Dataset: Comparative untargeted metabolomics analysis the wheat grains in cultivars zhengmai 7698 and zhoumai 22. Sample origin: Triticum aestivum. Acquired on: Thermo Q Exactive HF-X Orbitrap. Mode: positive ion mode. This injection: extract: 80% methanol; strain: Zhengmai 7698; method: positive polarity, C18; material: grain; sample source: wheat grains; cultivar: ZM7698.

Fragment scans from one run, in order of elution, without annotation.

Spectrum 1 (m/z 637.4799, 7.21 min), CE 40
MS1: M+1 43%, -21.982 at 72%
25-100%: m/z 637.4823
0-25%: m/z 193.0049,201.2494,214.1295,214.1552,300.9460,300.9857,330.1589

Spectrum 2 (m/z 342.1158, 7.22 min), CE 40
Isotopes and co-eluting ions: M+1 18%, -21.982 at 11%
25-100%: m/z 342.1160
0-25%: m/z 80.9480,90.9768,181.0500,283.2635,300.9447,300.9763

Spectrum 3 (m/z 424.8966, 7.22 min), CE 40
25-100%: m/z 90.9771,220.9346,288.9218
0-25%: m/z 86.0968,95.0856,109.1009,165.0913,215.0901,300.9797,357.2011

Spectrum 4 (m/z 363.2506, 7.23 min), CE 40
25-100%: m/z 90.9772,158.9643,363.2520
0-25%: m/z 215.2680,226.9517,257.1909,300.9707,331.2635,335.1532,349.1700

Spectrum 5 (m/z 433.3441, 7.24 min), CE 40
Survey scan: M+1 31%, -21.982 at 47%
25-100%: m/z 433.3448
0-25%: m/z 86.0966,147.0798,290.3176,300.9525,300.9945,401.2650

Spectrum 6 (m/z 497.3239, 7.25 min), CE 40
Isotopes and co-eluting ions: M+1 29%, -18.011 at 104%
25-100%: m/z 497.3236
0-25%: m/z 64.9781,86.0968,90.9771,93.0701,104.1073,156.9545,184.0741,265.7534,300.9546

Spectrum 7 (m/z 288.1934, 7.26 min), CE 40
25-100%: m/z 90.9770,220.9346,288.1935
0-25%: m/z 88.0762,106.0866,257.1509

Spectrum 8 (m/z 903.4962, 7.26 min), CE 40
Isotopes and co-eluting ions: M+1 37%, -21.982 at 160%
25-100%: m/z 286.9904,903.4956
0-25%: m/z 124.9375,142.9483,268.9796,300.9456,300.9765,305.0023,461.2027

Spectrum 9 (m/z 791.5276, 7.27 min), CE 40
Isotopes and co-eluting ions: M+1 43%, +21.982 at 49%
25-100%: m/z 437.2047,461.2038,791.5170
0-25%: m/z 124.9375,198.9750,300.9629,437.1364,438.2068,462.2083,535.2893

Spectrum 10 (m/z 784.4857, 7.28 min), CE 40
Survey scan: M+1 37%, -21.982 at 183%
25-100%: m/z 124.9377,184.0735,461.2037,784.4752
0-25%: m/z 86.0970,125.0002,142.9482,146.9818,462.2092,725.5020

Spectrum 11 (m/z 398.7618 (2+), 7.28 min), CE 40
25-100%: m/z 86.0969,319.1944,337.2049,339.2206,478.3293
0-25%: m/z 56.9656,125.0000,163.0158,321.2099,479.3329

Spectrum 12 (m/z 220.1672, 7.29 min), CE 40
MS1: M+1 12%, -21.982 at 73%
25-100%: m/z 58.0658,90.9770,220.1682
0-25%: m/z 148.0756,160.0750

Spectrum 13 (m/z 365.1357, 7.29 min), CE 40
25-100%: m/z 84.9602,351.1459,365.1409
0-25%: m/z 90.9770,102.9704,203.0531,292.1096,333.1376,333.2047,351.1864

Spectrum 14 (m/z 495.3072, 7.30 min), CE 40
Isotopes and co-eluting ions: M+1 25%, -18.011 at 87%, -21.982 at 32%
25-100%: m/z 495.3048
0-25%: m/z 55.0324,55.0350,184.0725,213.7856,213.8241,213.8611,288.9197,300.9804,359.2159

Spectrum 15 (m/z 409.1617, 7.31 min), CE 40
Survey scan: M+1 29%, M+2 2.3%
25-100%: m/z 409.1616
0-25%: m/z 80.9481,86.0967,90.9772,95.0856,300.9516,317.1783,318.1841,335.1870,377.2300

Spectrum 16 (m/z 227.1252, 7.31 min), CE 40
25-100%: m/z 90.9770
0-25%: m/z 158.9641

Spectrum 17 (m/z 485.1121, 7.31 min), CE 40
25-100%: m/z 485.1123
0-25%: m/z 53.8996,53.9021,53.9270,53.9295,119.0839,217.1693,288.9210,300.9714,452.3564

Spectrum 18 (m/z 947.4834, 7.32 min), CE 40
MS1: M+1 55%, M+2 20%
25-100%: m/z 214.1101,286.9903,879.4941
0-25%: m/z 214.0856,241.1043,300.9499,343.2556,524.5938,654.9111,689.7437

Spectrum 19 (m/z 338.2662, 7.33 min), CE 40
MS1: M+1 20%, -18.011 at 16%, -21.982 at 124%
25-100%: m/z 338.2667
0-25%: m/z 300.9768

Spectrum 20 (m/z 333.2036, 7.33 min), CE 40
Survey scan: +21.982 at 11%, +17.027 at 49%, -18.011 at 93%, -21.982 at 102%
25-100%: m/z 206.1153,246.1465,333.2010
0-25%: m/z 81.0192,94.0268,194.1153,220.1308,288.1937,302.2088,316.2256

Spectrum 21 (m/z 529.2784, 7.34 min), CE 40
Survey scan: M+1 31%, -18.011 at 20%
25-100%: m/z 213.8157,529.2728
0-25%: m/z 64.9778,90.9769,300.9776,392.8756,410.9941,459.9468,463.0992

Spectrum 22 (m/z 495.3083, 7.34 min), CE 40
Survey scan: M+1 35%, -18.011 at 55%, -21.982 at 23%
25-100%: m/z 495.3045
0-25%: m/z 55.0325,55.0351,90.9767,104.1070,184.0727,300.9493,300.9833,359.2144

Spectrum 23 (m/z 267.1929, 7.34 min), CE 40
25-100%: m/z 267.1926
0-25%: m/z 216.8077,216.8341

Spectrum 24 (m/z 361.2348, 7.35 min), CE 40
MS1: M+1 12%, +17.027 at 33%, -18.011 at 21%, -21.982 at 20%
25-100%: m/z 361.2344
0-25%: m/z 84.9600,170.9967,189.0074,245.0698,263.0802,283.1581,300.9494,329.1267,347.1382

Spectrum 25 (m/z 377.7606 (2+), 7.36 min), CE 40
25-100%: m/z 213.4862,377.7605
0-25%: m/z 56.9656,98.9753,158.9969,283.1937,300.9615,332.1898,350.2000,359.2188

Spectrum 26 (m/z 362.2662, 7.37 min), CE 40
25-100%: m/z 90.9771,158.9642,214.1719,226.9514
0-25%: m/z 84.9600,300.9526,316.1937,330.1300,334.2046,349.1674

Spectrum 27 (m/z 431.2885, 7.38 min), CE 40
25-100%: m/z 90.9771,226.9514,431.2866
0-25%: m/z 73.0475,158.9641,167.0699,221.0899,300.9776,311.1890,408.7128

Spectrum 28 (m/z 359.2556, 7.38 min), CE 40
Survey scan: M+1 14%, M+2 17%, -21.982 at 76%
25-100%: m/z 359.2560
0-25%: m/z 56.9656,62.9824,90.9770,187.1122,300.9554,313.2043,327.1880,331.2127,344.9786

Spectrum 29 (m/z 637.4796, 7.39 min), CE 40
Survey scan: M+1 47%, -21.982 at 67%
25-100%: m/z 637.4823
0-25%: m/z 81.0703,88.9172,95.0855,108.9363,151.8402,244.7235,300.9471,359.2565,573.3793

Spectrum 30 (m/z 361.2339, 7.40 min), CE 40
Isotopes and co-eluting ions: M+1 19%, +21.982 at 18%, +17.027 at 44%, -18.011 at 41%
25-100%: m/z 361.2333
0-25%: m/z 170.9969,189.0066,215.0832,245.0698,263.0808,300.9664,329.1267,334.2045,347.1407

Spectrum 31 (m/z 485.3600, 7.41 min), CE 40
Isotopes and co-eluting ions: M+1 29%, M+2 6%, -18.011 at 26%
25-100%: m/z 53.9267,53.9299,288.9199,300.9625,453.3636
0-25%: m/z 53.8996,53.9021,62.9826,88.0020,90.9770

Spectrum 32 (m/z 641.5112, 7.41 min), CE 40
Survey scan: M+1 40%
25-100%: m/z 641.5104
0-25%: m/z 168.0463,215.2332,300.9520,526.0786

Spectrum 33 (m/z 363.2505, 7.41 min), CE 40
25-100%: m/z 90.9772,158.9643,363.2511
0-25%: m/z 56.9654,215.0165,226.9518,253.0749,297.0646,331.1561,349.1694

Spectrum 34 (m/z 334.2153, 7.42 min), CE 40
25-100%: m/z 94.0269,194.1156,206.1152,246.1471
0-25%: m/z 81.0191,90.9773,151.0969,220.1303,302.1443,316.2302

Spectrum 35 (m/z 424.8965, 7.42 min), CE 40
25-100%: m/z 90.9771,165.0911,220.9346,288.9220
0-25%: m/z 81.0704,93.0703,95.0859,205.1233,214.8786,289.1754

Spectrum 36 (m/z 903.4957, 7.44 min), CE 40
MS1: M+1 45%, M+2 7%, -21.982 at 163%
25-100%: m/z 286.9903,903.4952
0-25%: m/z 124.9375,142.9476,176.9926,268.9795,300.9777,305.0009,325.2115,461.2039

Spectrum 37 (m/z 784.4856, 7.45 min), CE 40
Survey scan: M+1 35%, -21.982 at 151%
25-100%: m/z 86.0969,124.9376,184.0734,461.2036
0-25%: m/z 60.0816,124.9999,142.9480,146.9818,462.2079,725.5015

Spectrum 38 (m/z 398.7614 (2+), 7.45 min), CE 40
25-100%: m/z 86.0969,319.1943,337.2048,339.2208,478.3295
0-25%: m/z 56.9655,125.0000,163.0154,321.2103,479.3319

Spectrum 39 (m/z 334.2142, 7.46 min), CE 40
25-100%: m/z 192.0995,194.1152,206.1152,302.1445
0-25%: m/z 81.0190,90.9770,94.0268,246.1466,300.9734,316.2292

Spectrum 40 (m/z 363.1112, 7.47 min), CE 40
25-100%: m/z 56.9655,90.9771,158.9643,226.9516,253.0745,297.0646
0-25%: m/z 197.0117,279.0534,349.1693,363.1118

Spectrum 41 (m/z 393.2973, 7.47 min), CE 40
25-100%: m/z 377.7597

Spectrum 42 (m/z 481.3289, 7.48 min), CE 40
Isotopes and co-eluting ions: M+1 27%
25-100%: m/z 481.3342
0-25%: m/z 90.9772,213.8771,213.9163,215.7649,215.7878,215.8088,300.9742,332.3702,350.8938

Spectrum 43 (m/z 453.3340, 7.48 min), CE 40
25-100%: m/z 453.3402
0-25%: m/z 56.9655,188.0446,213.9227,213.9487,300.9501,333.1734,351.1852,407.2115,435.2898

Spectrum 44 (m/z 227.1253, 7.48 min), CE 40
25-100%: m/z 90.9770
0-25%: m/z 158.9641,227.1217

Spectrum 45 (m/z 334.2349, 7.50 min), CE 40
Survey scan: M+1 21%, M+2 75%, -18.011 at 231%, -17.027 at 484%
25-100%: m/z 334.2372
0-25%: m/z 90.9774,94.0265,192.0992,194.1151,206.1153,216.1353,216.1627,302.1436,316.1680

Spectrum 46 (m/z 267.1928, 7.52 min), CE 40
25-100%: m/z 98.9844,267.1932
0-25%: m/z 57.0706,136.0618,155.0467,211.1092

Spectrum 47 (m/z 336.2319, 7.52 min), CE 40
25-100%: m/z 248.1620,262.1778
0-25%: m/z 81.0191,94.0268,193.1437,207.1594,222.1469,234.1467,276.1932,318.2409

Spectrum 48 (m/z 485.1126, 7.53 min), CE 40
25-100%: m/z 485.1132
0-25%: m/z 53.8996,53.9268,53.9300,81.0706,300.9467,300.9889,335.9086,452.3583,453.3638

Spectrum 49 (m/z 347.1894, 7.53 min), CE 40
25-100%: m/z 315.1622,333.1731
0-25%: m/z 56.9655,80.9485,110.9756,128.9859,235.0096,253.0189,316.1662,334.1748

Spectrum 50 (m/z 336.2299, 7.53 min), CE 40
25-100%: m/z 248.1621,262.1779
0-25%: m/z 81.0191,94.0268,193.1439,207.1599,222.1464,234.1466,276.1931,318.2402

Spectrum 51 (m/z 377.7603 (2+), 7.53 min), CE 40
25-100%: m/z 377.7605
0-25%: m/z 56.9656,57.0706,97.0287,98.9758,158.9966,215.8800,283.1949,300.9591,354.2299

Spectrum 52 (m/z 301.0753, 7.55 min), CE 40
25-100%: m/z 60.0452,245.0771,282.2796,283.2823

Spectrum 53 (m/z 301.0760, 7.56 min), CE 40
25-100%: m/z 60.0451,216.1244,216.1505,245.0787,282.2781,283.2827

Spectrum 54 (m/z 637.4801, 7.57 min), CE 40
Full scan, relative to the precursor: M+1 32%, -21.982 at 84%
25-100%: m/z 637.4824
0-25%: m/z 68.0846,189.1494,233.9339,300.9607,411.2867,457.8805

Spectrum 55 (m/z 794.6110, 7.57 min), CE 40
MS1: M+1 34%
25-100%: m/z 794.6163
0-25%: m/z 72.9544,105.0723,183.1988,214.0825,300.9467,301.0057,368.1614,457.2343,709.5569

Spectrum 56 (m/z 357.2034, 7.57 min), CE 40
25-100%: m/z 90.9771,220.9345,288.9218,357.2018
0-25%: m/z 62.9824,73.0475,91.0579,215.8275,215.8540,287.0079

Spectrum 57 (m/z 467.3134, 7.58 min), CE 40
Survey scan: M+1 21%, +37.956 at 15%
25-100%: m/z 467.3139
0-25%: m/z 64.9782,86.0971,184.0733,194.9357,213.9899,214.0290,262.9230,300.9588,330.9107

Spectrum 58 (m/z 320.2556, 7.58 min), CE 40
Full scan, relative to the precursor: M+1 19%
25-100%: m/z 320.2559
0-25%: m/z 60.0451,215.7471,215.7666,300.9673

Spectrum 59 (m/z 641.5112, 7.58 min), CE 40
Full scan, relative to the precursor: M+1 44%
25-100%: m/z 641.5120
0-25%: m/z 53.0377,64.0000,215.0750,300.9610,359.2563,372.4402

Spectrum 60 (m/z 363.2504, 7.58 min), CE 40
25-100%: m/z 90.9771,158.9642,363.2499
0-25%: m/z 56.9655,215.1477,215.1745,226.9516,253.0753,279.0544,297.0648
